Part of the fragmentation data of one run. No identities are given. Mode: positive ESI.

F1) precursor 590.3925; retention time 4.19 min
mz <- c(89.061, 142.122, 171.100, 191.071, 225.148, 227.126, 245.142, 246.136, 261.109, 295.154, 337.104, 353.233, 378.129, 400.112, 455.207, 477.257, 489.177, 535.331, 537.350, 572.369, 588.300, 590.387)
int <- c(1148, 1854, 1479, 1458, 1060, 2759, 1810, 1214, 1192, 1126, 4150, 905, 883, 883, 1038, 1479, 839, 1104, 1744, 1170, 1324, 10000)

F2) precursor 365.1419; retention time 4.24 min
mz <- c(81.033, 83.089, 139.075, 147.116, 156.106, 160.074, 165.127, 169.016, 173.095, 173.141, 223.133, 224.067, 235.127, 243.103, 287.118, 311.125, 329.177, 335.080, 348.187, 355.148, 363.179, 363.214)
int <- c(1230, 1111, 1706, 1706, 1111, 2183, 1349, 1111, 1230, 1270, 2024, 1428, 1310, 1786, 2381, 1666, 1666, 1190, 1666, 1587, 5319, 10000)

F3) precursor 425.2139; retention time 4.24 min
mz <- c(83.086, 135.118, 157.175, 163.074, 164.145, 180.991, 190.094, 220.128, 235.184, 267.119, 280.191, 293.184, 301.095, 364.231, 391.255, 408.275, 410.240, 423.197, 423.226, 423.270, 423.317, 425.216)
int <- c(957, 1573, 957, 1173, 1111, 3828, 1173, 1080, 1049, 1698, 2161, 957, 1882, 1111, 1049, 4136, 1266, 2500, 2532, 2871, 2253, 10000)

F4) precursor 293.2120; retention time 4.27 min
mz <- c(107.048, 123.041, 127.108, 129.070, 139.078, 139.112, 145.101, 151.113, 165.090, 166.132, 170.116, 179.070, 209.108, 215.025, 233.103, 258.196, 272.067, 275.164, 275.193, 277.220, 291.158, 293.213)
int <- c(1432, 1116, 1141, 1093, 1359, 1141, 1602, 2087, 801, 728, 753, 728, 753, 777, 825, 922, 825, 874, 971, 1432, 1093, 10000)

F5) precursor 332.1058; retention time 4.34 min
mz <- c(82.079, 96.090, 121.997, 140.014, 142.022, 149.036, 149.060, 150.060, 156.112, 157.119, 167.080, 167.144, 177.029, 179.043, 195.042, 201.975, 257.074, 277.226, 294.216, 295.228, 313.241, 332.107)
int <- c(277, 307, 346, 2299, 277, 845, 10000, 1107, 346, 292, 331, 269, 3843, 354, 661, 269, 307, 477, 661, 315, 446, 8247)

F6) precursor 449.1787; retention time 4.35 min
mz <- c(91.058, 109.099, 123.036, 125.093, 131.077, 184.112, 193.118, 204.131, 209.150, 249.103, 265.148, 276.196, 297.133, 333.100, 351.208, 352.207, 363.199, 402.662, 428.242, 447.237, 447.267, 449.180)
int <- c(600, 818, 691, 927, 582, 564, 1327, 673, 945, 618, 637, 3091, 1055, 728, 1527, 673, 836, 582, 764, 2000, 4199, 10000)

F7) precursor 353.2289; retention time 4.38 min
mz <- c(93.068, 105.075, 123.041, 133.104, 149.064, 153.127, 173.134, 187.114, 195.110, 213.093, 219.139, 227.116, 241.120, 262.131, 295.190, 319.947, 320.222, 335.224, 351.132, 351.171, 351.215, 353.228)
int <- c(915, 472, 457, 975, 549, 412, 549, 412, 594, 457, 427, 656, 488, 579, 533, 518, 427, 594, 594, 564, 5747, 10000)

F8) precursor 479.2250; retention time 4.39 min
mz <- c(130.049, 171.119, 209.148, 225.122, 225.156, 227.156, 249.153, 252.129, 289.218, 296.090, 367.173, 431.345, 433.303, 445.282, 448.129, 459.250, 462.257, 467.137, 477.242, 477.283, 477.323, 479.229)
int <- c(552, 899, 710, 678, 583, 726, 662, 599, 536, 678, 599, 536, 583, 647, 694, 1120, 552, 615, 1215, 1451, 726, 10000)

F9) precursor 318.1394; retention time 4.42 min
mz <- c(106.037, 107.051, 123.043, 131.049, 149.060, 150.065, 151.066, 152.075, 163.077, 197.012, 199.080, 205.017, 211.079, 213.092, 252.121, 255.031, 277.102, 281.158, 282.151, 298.165, 309.134, 318.139)
int <- c(1206, 630, 1466, 612, 5508, 5454, 1670, 630, 612, 760, 1094, 798, 742, 2003, 612, 760, 594, 798, 946, 779, 1039, 10000)

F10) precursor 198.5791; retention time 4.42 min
mz <- c(83.086, 95.048, 106.063, 108.040, 109.053, 129.067, 134.063, 137.026, 155.038, 160.989, 163.146, 169.064, 175.101, 178.066, 180.010, 182.095, 183.079, 185.066, 186.058, 187.070, 195.057, 196.076)
int <- c(875, 837, 723, 798, 3118, 875, 875, 1216, 1940, 1293, 798, 1255, 1179, 1406, 1179, 950, 950, 1597, 989, 4106, 798, 10000)

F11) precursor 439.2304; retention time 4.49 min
mz <- c(105.034, 107.086, 119.085, 121.063, 121.098, 125.096, 129.088, 137.098, 155.104, 177.086, 197.124, 229.152, 237.134, 248.064, 252.216, 291.165, 331.684, 420.237, 436.269, 437.246, 437.290, 439.229)
int <- c(459, 670, 604, 433, 696, 591, 433, 604, 538, 617, 472, 827, 446, 472, 472, 433, 525, 446, 1497, 2559, 1942, 10000)

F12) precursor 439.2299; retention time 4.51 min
mz <- c(93.068, 95.084, 97.034, 126.098, 143.084, 145.102, 171.064, 191.010, 191.140, 199.147, 245.135, 267.210, 270.098, 294.182, 304.667, 339.116, 339.234, 385.323, 436.274, 437.232, 437.299, 439.230)
int <- c(1042, 880, 733, 554, 668, 1042, 554, 570, 521, 684, 586, 619, 554, 635, 668, 537, 651, 586, 1970, 2117, 717, 10000)

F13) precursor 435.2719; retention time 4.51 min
mz <- c(121.100, 124.121, 139.968, 150.142, 160.072, 197.046, 209.034, 209.078, 227.123, 229.138, 231.111, 245.142, 247.131, 251.168, 315.168, 399.233, 400.949, 417.227, 418.881, 433.124, 433.254, 435.273)
int <- c(390, 263, 278, 294, 263, 263, 278, 286, 382, 390, 294, 637, 302, 271, 350, 676, 326, 406, 294, 294, 2235, 10000)

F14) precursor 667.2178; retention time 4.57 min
mz <- c(147.080, 183.111, 227.065, 227.143, 283.165, 287.162, 335.211, 336.222, 337.105, 338.105, 351.181, 351.221, 353.103, 354.104, 549.214, 550.223, 551.229, 587.260, 609.255, 610.252, 664.355, 665.364)
int <- c(540, 564, 720, 1655, 695, 695, 1439, 875, 10000, 2255, 875, 1055, 9307, 2146, 1007, 540, 540, 743, 1415, 743, 540, 551)

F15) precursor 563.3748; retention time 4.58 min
mz <- c(199.095, 227.130, 249.145, 335.191, 337.109, 343.651, 347.184, 353.101, 363.217, 365.196, 373.187, 406.257, 447.275, 448.279, 457.185, 543.283, 544.287, 545.355, 547.328, 560.994, 561.335, 563.370)
int <- c(340, 462, 255, 304, 370, 285, 249, 456, 298, 334, 285, 322, 389, 389, 280, 255, 462, 322, 249, 285, 3037, 10000)

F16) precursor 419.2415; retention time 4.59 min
mz <- c(109.029, 127.045, 127.076, 139.122, 153.126, 173.118, 179.096, 189.117, 227.124, 237.152, 245.135, 263.136, 325.236, 347.229, 375.245, 391.990, 399.240, 403.328, 417.089, 417.189, 417.229, 419.239)
int <- c(349, 370, 349, 403, 327, 534, 359, 381, 425, 425, 392, 338, 327, 359, 349, 349, 719, 349, 338, 403, 959, 10000)

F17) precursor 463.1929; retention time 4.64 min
mz <- c(121.066, 183.030, 218.088, 225.113, 227.131, 233.079, 234.092, 235.161, 252.081, 272.160, 290.212, 321.144, 331.143, 347.112, 429.265, 445.235, 447.161, 452.235, 460.296, 461.206, 461.259, 463.193)
int <- c(264, 341, 248, 271, 264, 310, 310, 256, 271, 264, 279, 334, 271, 947, 295, 310, 318, 256, 279, 799, 815, 10000)

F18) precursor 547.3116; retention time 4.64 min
mz <- c(81.069, 125.061, 153.094, 157.084, 171.103, 213.114, 217.140, 227.130, 233.078, 245.139, 337.105, 338.114, 341.193, 359.214, 373.221, 387.239, 433.224, 511.284, 527.338, 529.299, 545.315, 545.363)
int <- c(1440, 1606, 1440, 1772, 1578, 1938, 1578, 4766, 2576, 2272, 10000, 1855, 2659, 1606, 1606, 1578, 1606, 1663, 1495, 3933, 4875, 3074)

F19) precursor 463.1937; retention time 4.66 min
mz <- c(219.175, 230.140, 233.083, 241.143, 266.187, 285.103, 290.217, 299.070, 309.147, 341.697, 342.148, 344.109, 347.114, 409.272, 433.206, 443.316, 444.320, 445.289, 460.294, 461.265, 461.365, 463.193)
int <- c(836, 531, 590, 384, 561, 393, 403, 384, 364, 482, 482, 344, 501, 393, 384, 354, 482, 423, 364, 1219, 374, 10000)

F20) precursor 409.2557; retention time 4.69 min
mz <- c(104.088, 105.067, 126.094, 155.109, 160.088, 185.124, 197.078, 219.114, 245.075, 256.174, 263.197, 268.105, 275.164, 336.214, 375.239, 389.323, 391.152, 393.268, 396.696, 406.746, 407.251, 409.257)
int <- c(737, 670, 870, 1183, 714, 670, 648, 648, 960, 714, 670, 759, 848, 670, 759, 1049, 915, 826, 737, 759, 2722, 10000)

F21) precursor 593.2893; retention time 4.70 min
mz <- c(107.043, 126.093, 131.049, 138.091, 152.063, 180.103, 211.076, 269.130, 297.154, 299.171, 305.187, 337.104, 395.201, 453.236, 557.278, 575.273, 576.280, 577.293, 590.336, 591.306, 591.345, 593.282)
int <- c(329, 448, 334, 388, 307, 10000, 448, 367, 367, 318, 2482, 453, 307, 432, 588, 561, 555, 323, 323, 458, 615, 701)

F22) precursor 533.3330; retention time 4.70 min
mz <- c(107.084, 143.106, 157.089, 189.109, 209.076, 217.144, 227.127, 269.136, 355.218, 373.190, 373.225, 387.238, 388.249, 417.191, 495.294, 497.309, 515.317, 516.327, 517.307, 531.268, 531.296, 531.361)
int <- c(2371, 2198, 3103, 3232, 2156, 2198, 4956, 3491, 8579, 2241, 8403, 4612, 2932, 2198, 2112, 7412, 10000, 3794, 2112, 2328, 2759, 4915)

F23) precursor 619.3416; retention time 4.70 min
mz <- c(189.110, 202.085, 226.991, 227.125, 261.118, 315.167, 337.104, 355.215, 392.111, 393.229, 413.210, 421.233, 425.254, 431.228, 434.771, 445.248, 554.982, 581.333, 585.329, 617.294, 617.358, 617.417)
int <- c(3294, 4575, 2806, 5793, 2621, 3294, 5063, 3719, 2806, 2500, 3109, 2744, 3172, 3414, 2866, 3414, 2744, 4207, 3782, 4512, 10000, 4512)

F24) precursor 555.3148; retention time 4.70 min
mz <- c(125.095, 171.105, 189.113, 197.124, 217.128, 227.133, 269.137, 270.138, 275.162, 285.059, 295.132, 307.192, 339.164, 348.168, 424.810, 431.686, 519.335, 521.349, 539.349, 553.224, 553.271, 555.315)
int <- c(1287, 515, 1158, 515, 538, 889, 2737, 748, 526, 690, 725, 538, 667, 748, 562, 526, 562, 1415, 620, 655, 1544, 10000)

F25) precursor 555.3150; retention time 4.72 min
mz <- c(121.102, 151.109, 159.119, 163.075, 171.114, 227.132, 227.160, 245.134, 269.131, 270.142, 275.218, 291.194, 309.176, 311.186, 311.240, 380.963, 535.353, 535.381, 553.249, 553.301, 553.334, 555.312)
int <- c(1395, 960, 815, 833, 906, 1685, 851, 815, 3623, 815, 996, 1558, 815, 1305, 887, 960, 870, 1250, 1322, 1920, 1703, 10000)

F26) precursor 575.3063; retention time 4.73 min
mz <- c(125.094, 143.105, 157.085, 189.109, 213.113, 227.128, 261.109, 337.106, 365.136, 366.137, 369.184, 383.205, 387.204, 397.234, 401.216, 402.222, 415.231, 539.287, 540.283, 557.291, 558.297, 575.315)
int <- c(2979, 2585, 3511, 1802, 7319, 4551, 6904, 10000, 4573, 2102, 1848, 3533, 6538, 1870, 4595, 2979, 2263, 6372, 2032, 7412, 4641, 5864)

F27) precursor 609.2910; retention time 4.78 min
mz <- c(147.079, 227.124, 261.112, 265.074, 275.992, 323.187, 335.091, 337.111, 337.238, 363.178, 365.136, 418.254, 435.206, 493.240, 575.282, 590.269, 606.330, 606.434, 607.292, 607.339, 607.409, 609.289)
int <- c(660, 712, 842, 570, 648, 648, 583, 1062, 958, 855, 855, 687, 1036, 544, 544, 570, 712, 609, 1088, 1554, 570, 10000)

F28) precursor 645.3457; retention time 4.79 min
mz <- c(109.067, 125.089, 189.115, 213.115, 227.129, 335.086, 335.216, 337.107, 401.216, 439.246, 440.240, 447.122, 457.245, 491.161, 587.165, 605.170, 606.190, 607.171, 609.317, 610.330, 627.340, 629.351)
int <- c(1550, 1851, 1400, 3274, 5601, 1801, 2949, 10000, 2250, 1500, 1400, 1500, 2350, 1400, 1425, 5474, 2700, 1725, 1801, 2150, 1801, 1700)

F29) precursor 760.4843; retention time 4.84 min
mz <- c(125.099, 142.122, 160.133, 227.123, 337.099, 399.235, 406.733, 415.238, 417.224, 419.267, 569.319, 707.422, 710.456, 742.484, 756.307, 756.432, 757.307, 758.319, 758.402, 758.452, 758.571, 760.485)
int <- c(551, 1219, 712, 1112, 578, 739, 667, 943, 605, 765, 641, 747, 445, 845, 614, 614, 961, 569, 525, 952, 498, 10000)

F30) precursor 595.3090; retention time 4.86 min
mz <- c(117.066, 137.093, 209.079, 210.079, 257.157, 277.118, 279.158, 308.098, 337.105, 338.108, 357.154, 383.167, 395.203, 409.221, 435.203, 548.115, 557.272, 557.361, 592.359, 592.402, 593.313, 595.308)
int <- c(416, 378, 668, 340, 309, 353, 762, 517, 781, 334, 309, 378, 359, 851, 391, 403, 529, 473, 353, 567, 1575, 10000)

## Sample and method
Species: Homo sapiens
Instrument: maXis
Material: feces
Data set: Danone fermentation study
Tags: fecal, fermentation, fermented foods
